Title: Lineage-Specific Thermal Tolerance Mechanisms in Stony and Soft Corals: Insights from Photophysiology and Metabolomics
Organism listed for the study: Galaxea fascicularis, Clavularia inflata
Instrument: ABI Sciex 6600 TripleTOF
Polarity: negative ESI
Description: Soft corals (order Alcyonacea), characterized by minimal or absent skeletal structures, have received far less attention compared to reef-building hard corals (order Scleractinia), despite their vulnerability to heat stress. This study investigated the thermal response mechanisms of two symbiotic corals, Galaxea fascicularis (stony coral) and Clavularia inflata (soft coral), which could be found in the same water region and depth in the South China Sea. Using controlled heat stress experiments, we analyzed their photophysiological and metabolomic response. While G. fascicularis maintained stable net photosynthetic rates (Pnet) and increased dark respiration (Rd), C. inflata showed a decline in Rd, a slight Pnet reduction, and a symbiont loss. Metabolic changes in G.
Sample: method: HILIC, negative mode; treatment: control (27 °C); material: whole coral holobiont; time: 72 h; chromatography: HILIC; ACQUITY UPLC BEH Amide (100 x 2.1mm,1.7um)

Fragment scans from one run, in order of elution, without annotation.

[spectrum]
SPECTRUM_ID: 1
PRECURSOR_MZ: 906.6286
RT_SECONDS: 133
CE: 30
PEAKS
- 327.231 = 10
- 774.550 = 8
- 785.531 = 5
- 811.526 = 56
- 832.461 = 6
- 832.530 = 11
- 832.581 = 28
- 832.627 = 35
- 844.627 = 11
- 856.575 = 100
- 906.633 = 15

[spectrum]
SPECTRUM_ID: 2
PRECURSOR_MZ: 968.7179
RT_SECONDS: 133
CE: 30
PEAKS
- 409.305 = 13
- 894.688 = 100
- 968.712 = 40

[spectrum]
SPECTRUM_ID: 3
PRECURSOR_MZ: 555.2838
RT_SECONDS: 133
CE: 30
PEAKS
- 225.007 = 1
- 555.286 = 100

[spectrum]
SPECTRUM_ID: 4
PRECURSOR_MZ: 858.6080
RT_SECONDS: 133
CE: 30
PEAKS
- 327.234 = 19
- 711.550 = 7
- 737.547 = 11
- 738.545 = 4
- 739.506 = 4
- 778.577 = 22
- 784.576 = 100
- 796.603 = 14
- 808.629 = 7
- 852.652 = 4
- 858.613 = 26

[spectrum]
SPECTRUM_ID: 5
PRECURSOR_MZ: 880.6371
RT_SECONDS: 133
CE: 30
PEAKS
- 806.609 = 100
- 818.606 = 5

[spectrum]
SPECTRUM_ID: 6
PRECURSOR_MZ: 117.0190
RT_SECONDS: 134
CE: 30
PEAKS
- 99.927 = 100

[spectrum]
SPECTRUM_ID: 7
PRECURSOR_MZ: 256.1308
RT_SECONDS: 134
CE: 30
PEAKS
- 59.015 = 100

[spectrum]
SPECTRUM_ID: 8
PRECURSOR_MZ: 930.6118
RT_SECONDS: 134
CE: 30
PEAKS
- 327.231 = 16
- 811.509 = 4
- 856.573 = 100
- 930.607 = 21

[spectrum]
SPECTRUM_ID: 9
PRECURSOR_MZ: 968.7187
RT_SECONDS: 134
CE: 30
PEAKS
- 409.312 = 14
- 849.630 = 11
- 856.565 = 27
- 894.684 = 100
- 930.603 = 4
- 968.717 = 64

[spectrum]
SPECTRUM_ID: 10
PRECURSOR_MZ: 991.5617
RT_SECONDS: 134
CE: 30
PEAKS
- 275.203 = 15
- 301.210 = 13
- 379.122 = 12
- 397.133 = 18
- 655.337 = 58
- 673.309 = 4
- 673.340 = 7
- 673.353 = 13
- 675.351 = 4
- 681.345 = 5
- 681.376 = 9
- 699.363 = 20
- 894.706 = 10
- 931.546 = 100
- 988.339 = 5

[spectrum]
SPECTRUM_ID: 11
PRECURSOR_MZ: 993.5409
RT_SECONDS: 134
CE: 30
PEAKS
- 379.117 = 3
- 379.135 = 1
- 397.132 = 9
- 398.136 = 2
- 631.330 = 4
- 655.336 = 18
- 657.338 = 4
- 674.349 = 5
- 675.350 = 2
- 675.373 = 3
- 750.555 = 2
- 933.537 = 4
- 933.562 = 27
- 991.535 = 4
- 993.540 = 100

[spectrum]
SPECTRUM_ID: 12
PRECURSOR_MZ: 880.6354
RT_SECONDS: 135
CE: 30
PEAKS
- 806.605 = 100
- 818.615 = 5
- 880.631 = 6

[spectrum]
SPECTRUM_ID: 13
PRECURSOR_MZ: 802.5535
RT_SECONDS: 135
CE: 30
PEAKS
- 303.235 = 7
- 728.565 = 8
- 750.544 = 6
- 752.560 = 100
- 802.558 = 26

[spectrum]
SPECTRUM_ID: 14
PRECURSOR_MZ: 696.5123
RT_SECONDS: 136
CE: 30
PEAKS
- 669.504 = 100
- 696.521 = 63

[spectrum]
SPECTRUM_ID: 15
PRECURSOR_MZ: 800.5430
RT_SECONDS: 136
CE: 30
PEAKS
- 726.531 = 20
- 726.557 = 34
- 750.544 = 100
- 800.549 = 9

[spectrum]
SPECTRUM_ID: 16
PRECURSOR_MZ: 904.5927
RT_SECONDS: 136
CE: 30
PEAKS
- 301.214 = 7
- 327.233 = 13
- 750.548 = 5
- 830.555 = 100
- 904.602 = 23

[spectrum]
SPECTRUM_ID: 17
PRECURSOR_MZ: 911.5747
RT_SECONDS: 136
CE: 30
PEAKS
- 722.510 = 100
- 751.554 = 10
- 837.653 = 13

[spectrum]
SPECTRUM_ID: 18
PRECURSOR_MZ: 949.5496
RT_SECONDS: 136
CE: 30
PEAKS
- 722.515 = 100
- 750.540 = 6
- 922.677 = 14

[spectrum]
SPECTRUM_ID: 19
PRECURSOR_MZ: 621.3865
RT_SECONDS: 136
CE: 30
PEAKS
- 562.351 = 6
- 577.242 = 10
- 594.379 = 100
- 621.387 = 84

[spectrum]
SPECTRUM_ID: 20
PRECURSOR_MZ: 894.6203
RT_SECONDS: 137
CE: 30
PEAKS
- 794.574 = 4
- 820.581 = 100

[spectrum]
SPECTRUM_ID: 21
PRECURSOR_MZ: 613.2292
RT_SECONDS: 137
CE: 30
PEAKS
- 537.211 = 21
- 541.258 = 3
- 581.173 = 2
- 581.205 = 8
- 611.309 = 3
- 613.224 = 100

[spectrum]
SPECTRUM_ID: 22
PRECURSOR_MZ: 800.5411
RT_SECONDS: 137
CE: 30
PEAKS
- 301.216 = 5
- 726.540 = 39
- 750.544 = 100
- 800.550 = 9

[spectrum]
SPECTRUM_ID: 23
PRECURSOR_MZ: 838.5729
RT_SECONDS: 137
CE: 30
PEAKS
- 764.526 = 100
- 778.572 = 14

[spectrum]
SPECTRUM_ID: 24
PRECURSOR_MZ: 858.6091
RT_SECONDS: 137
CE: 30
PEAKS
- 327.231 = 18
- 739.512 = 7
- 780.589 = 11
- 784.575 = 100
- 858.606 = 20

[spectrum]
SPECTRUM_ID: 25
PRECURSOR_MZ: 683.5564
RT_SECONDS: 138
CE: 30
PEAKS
- 59.014 = 100
- 102.056 = 90
- 377.249 = 58
- 379.255 = 29
- 623.540 = 56

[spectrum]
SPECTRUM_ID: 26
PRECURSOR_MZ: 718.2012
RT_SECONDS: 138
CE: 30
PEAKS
- 436.280 = 100

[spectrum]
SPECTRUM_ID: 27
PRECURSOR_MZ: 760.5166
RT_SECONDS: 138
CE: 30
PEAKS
- 760.457 = 46
- 760.513 = 100

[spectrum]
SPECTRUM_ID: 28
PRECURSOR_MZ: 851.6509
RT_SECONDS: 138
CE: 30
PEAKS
- 777.561 = 100

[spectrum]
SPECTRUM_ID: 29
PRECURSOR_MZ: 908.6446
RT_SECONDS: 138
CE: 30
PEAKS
- 115.039 = 5
- 141.016 = 100
- 276.206 = 6
- 398.141 = 13
- 722.496 = 47
- 748.544 = 5
- 750.549 = 41
- 752.550 = 83
- 777.568 = 47
- 777.604 = 14
- 834.442 = 10
- 834.490 = 46
- 834.644 = 39
- 851.602 = 15
- 908.633 = 56

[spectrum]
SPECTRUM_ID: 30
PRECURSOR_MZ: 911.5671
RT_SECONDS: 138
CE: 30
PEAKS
- 722.516 = 100
- 751.538 = 6
- 837.672 = 4
- 911.561 = 11

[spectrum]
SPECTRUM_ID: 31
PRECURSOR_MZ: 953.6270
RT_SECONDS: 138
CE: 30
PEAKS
- 159.028 = 7
- 188.055 = 27
- 305.246 = 10
- 720.481 = 72
- 720.510 = 91
- 722.523 = 15
- 748.507 = 27
- 750.542 = 46
- 767.557 = 23
- 778.566 = 31
- 779.574 = 8
- 781.589 = 24
- 855.642 = 16
- 879.664 = 25
- 953.632 = 100

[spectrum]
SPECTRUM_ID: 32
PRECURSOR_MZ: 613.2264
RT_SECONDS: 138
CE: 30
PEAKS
- 61.988 = 1
- 537.208 = 14
- 537.239 = 2
- 555.271 = 1
- 581.199 = 9
- 613.224 = 100

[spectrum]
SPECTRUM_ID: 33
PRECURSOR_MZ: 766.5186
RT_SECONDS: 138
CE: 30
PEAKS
- 59.012 = 5
- 301.215 = 34
- 303.229 = 39
- 331.259 = 6
- 436.279 = 7
- 480.332 = 8
- 692.464 = 6
- 716.515 = 11
- 720.454 = 21
- 720.498 = 100

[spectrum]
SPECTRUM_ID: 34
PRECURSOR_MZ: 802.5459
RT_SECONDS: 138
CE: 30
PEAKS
- 728.557 = 35
- 750.549 = 18
- 752.561 = 100
- 802.544 = 8

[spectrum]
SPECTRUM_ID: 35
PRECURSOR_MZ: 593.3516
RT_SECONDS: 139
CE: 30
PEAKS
- 395.258 = 4
- 516.313 = 4
- 566.344 = 100
- 593.358 = 42

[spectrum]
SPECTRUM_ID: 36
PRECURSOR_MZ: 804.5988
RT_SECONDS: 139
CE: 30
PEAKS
- 730.574 = 100
- 752.560 = 13
- 754.568 = 11
- 804.606 = 7

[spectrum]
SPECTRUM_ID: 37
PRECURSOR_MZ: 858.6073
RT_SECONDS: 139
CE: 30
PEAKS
- 327.232 = 22
- 739.516 = 7
- 784.574 = 100
- 858.608 = 16

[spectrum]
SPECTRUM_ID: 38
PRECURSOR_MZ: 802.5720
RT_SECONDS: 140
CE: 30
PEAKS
- 728.562 = 100
- 750.549 = 7
- 752.565 = 37

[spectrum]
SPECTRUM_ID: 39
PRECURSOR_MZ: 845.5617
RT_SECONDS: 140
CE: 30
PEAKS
- 724.516 = 4
- 736.505 = 4
- 770.586 = 7
- 771.574 = 100
- 784.567 = 11
- 793.546 = 5
- 795.561 = 10

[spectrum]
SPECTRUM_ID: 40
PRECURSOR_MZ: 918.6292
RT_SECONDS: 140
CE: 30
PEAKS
- 744.557 = 8
- 750.535 = 13
- 844.591 = 27
- 891.623 = 100
